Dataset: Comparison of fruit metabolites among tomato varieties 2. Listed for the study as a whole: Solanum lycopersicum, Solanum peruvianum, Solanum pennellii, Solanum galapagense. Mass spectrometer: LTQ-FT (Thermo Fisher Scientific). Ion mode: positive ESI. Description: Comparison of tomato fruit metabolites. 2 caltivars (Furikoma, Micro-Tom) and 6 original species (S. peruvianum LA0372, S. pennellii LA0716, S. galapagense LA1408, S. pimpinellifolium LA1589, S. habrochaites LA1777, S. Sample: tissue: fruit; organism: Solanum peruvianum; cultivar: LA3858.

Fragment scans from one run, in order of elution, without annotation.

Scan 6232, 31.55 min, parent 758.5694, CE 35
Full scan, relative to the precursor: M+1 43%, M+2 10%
478.408:44 496.466:100 502.404:58 519.792:43 540.602:40 557.545:36 596.283:75 612.216:28 662.353:43 740.533:33

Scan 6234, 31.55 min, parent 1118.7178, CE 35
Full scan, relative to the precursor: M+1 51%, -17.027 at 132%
776.830:35 955.349:38 956.068:26 956.675:79 1005.943:13 1058.430:21 1085.161:60 1100.345:100

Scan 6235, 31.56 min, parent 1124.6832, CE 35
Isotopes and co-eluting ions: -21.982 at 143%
864.395:2 994.558:2 995.635:7 1038.690:3 1065.556:26 1066.619:100 1067.546:3 1096.695:4 1105.612:5 1106.646:22

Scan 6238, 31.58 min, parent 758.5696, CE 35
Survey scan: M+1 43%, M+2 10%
281.093:21 478.417:63 496.471:89 502.367:100 542.665:14 596.312:30 656.501:11 712.461:23 714.223:20 740.063:23

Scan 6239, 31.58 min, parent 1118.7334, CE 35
486.304:61 515.386:40 558.344:58 682.464:100 742.174:37 776.812:67 820.533:87 1020.640:46 1060.428:25

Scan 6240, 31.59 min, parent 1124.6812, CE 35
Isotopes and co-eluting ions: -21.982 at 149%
864.538:2 994.574:3 995.574:7 1038.560:5 1065.752:49 1066.642:100 1067.735:4 1096.532:4 1105.878:11 1106.670:23

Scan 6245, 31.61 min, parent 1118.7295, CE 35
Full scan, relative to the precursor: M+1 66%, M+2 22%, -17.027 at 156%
605.731:76 634.157:27 901.716:100 909.314:15 955.173:18 983.465:36

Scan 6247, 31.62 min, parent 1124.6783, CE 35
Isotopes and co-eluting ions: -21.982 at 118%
994.538:4 995.654:7 1038.622:3 1062.613:2 1065.630:50 1066.607:100 1067.624:3 1096.661:3 1105.674:12 1106.609:25

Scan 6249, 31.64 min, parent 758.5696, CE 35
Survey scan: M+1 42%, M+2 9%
233.239:22 341.002:21 478.450:38 496.385:100 502.382:73 544.327:36 573.529:37 659.383:26 691.853:33 711.972:80

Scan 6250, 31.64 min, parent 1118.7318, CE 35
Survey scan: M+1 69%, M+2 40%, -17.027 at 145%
534.136:62 607.049:73 665.929:47 859.115:30 956.524:100 1100.375:22

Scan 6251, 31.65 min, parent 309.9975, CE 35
176.994:5 201.956:9 204.085:17 208.127:5 209.062:5 244.065:26 246.042:55 247.103:7 267.955:41 282.036:100

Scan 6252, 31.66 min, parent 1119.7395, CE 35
591.509:100 648.402:82 792.187:52 903.277:70 926.978:60 1058.009:70 1101.548:69

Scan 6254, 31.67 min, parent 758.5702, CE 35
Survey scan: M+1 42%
281.059:31 471.319:19 495.959:27 496.570:44 502.285:100 503.008:19 575.525:21 601.396:14 722.360:21 732.525:15

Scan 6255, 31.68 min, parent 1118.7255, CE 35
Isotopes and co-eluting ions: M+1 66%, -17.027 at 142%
502.338:29 610.016:51 776.406:13 907.588:42 1039.044:36 1100.599:100

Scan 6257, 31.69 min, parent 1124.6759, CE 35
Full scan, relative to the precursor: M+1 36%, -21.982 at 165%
863.462:2 994.554:3 995.548:8 1038.719:4 1065.729:44 1066.648:100 1067.575:3 1096.676:4 1105.747:9 1106.625:27

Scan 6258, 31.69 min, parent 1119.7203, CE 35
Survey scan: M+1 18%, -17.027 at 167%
662.572:17 667.567:29 682.191:30 877.643:15 957.148:47 987.502:100 1047.064:9 1061.105:31 1074.330:39

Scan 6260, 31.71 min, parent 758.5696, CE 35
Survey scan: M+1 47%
298.967:22 478.329:40 496.567:100 502.469:80 548.762:29 553.704:29 563.309:17 641.953:16 728.795:22 740.359:58

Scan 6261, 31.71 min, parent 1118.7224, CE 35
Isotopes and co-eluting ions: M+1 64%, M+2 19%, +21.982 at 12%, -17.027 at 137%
537.375:27 609.292:77 792.334:24 817.655:47 862.837:100 971.763:27 1099.135:92 1100.702:31 1101.840:41

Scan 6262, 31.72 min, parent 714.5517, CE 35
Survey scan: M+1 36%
495.837:12 552.623:10 573.528:36 608.968:13 627.315:11 668.636:8 670.282:10 686.528:7 696.458:100 697.275:17

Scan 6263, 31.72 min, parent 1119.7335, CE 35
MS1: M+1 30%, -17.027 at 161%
456.122:19 598.238:25 687.942:41 691.390:50 700.094:30 706.529:41 795.306:100 990.379:14 1059.169:36 1065.374:20

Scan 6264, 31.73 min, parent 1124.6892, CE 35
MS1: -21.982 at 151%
994.598:3 995.657:6 1037.782:2 1038.662:4 1065.575:36 1066.592:100 1067.622:3 1096.744:4 1105.770:11 1106.624:21

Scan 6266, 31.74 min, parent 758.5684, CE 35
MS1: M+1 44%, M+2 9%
442.946:44 449.363:14 478.492:37 496.259:50 502.460:100 520.620:11 575.510:44 610.859:15 632.560:22 740.436:21

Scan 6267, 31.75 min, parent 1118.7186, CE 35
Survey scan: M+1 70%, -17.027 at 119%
366.424:20 632.307:19 956.117:100 975.165:27 983.881:39 1059.712:26

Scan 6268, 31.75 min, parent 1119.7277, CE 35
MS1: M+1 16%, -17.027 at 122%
602.370:14 681.123:48 916.432:55 985.381:77 1016.400:72 1031.281:21 1075.544:100

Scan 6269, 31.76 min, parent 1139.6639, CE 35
879.477:2 914.404:1 1010.618:5 1053.465:2 1081.547:100 1082.615:4 1111.656:3 1121.563:40 1122.655:2

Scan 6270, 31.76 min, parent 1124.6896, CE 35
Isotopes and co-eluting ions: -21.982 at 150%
864.445:2 899.640:2 995.556:8 1038.620:4 1065.742:16 1066.632:100 1067.709:2 1096.515:5 1105.859:3 1106.616:26

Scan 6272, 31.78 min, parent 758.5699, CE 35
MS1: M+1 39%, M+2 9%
265.083:6 281.047:6 330.193:16 495.298:11 496.298:49 497.211:11 502.608:100 573.509:15 714.315:6 740.147:24

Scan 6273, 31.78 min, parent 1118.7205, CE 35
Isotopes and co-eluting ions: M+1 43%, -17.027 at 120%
920.411:48 938.260:33 962.868:100 1100.464:42

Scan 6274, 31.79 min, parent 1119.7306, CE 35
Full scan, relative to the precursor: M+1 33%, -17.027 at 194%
795.548:41 828.137:34 841.292:9 925.186:9 929.846:29 939.629:11 957.039:71 999.560:11 1084.155:13 1102.063:100

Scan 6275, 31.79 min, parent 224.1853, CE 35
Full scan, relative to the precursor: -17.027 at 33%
97.135:7 159.144:7 177.875:13 183.051:14 189.010:19 196.116:7 197.001:15 206.099:9 207.121:100 208.175:99
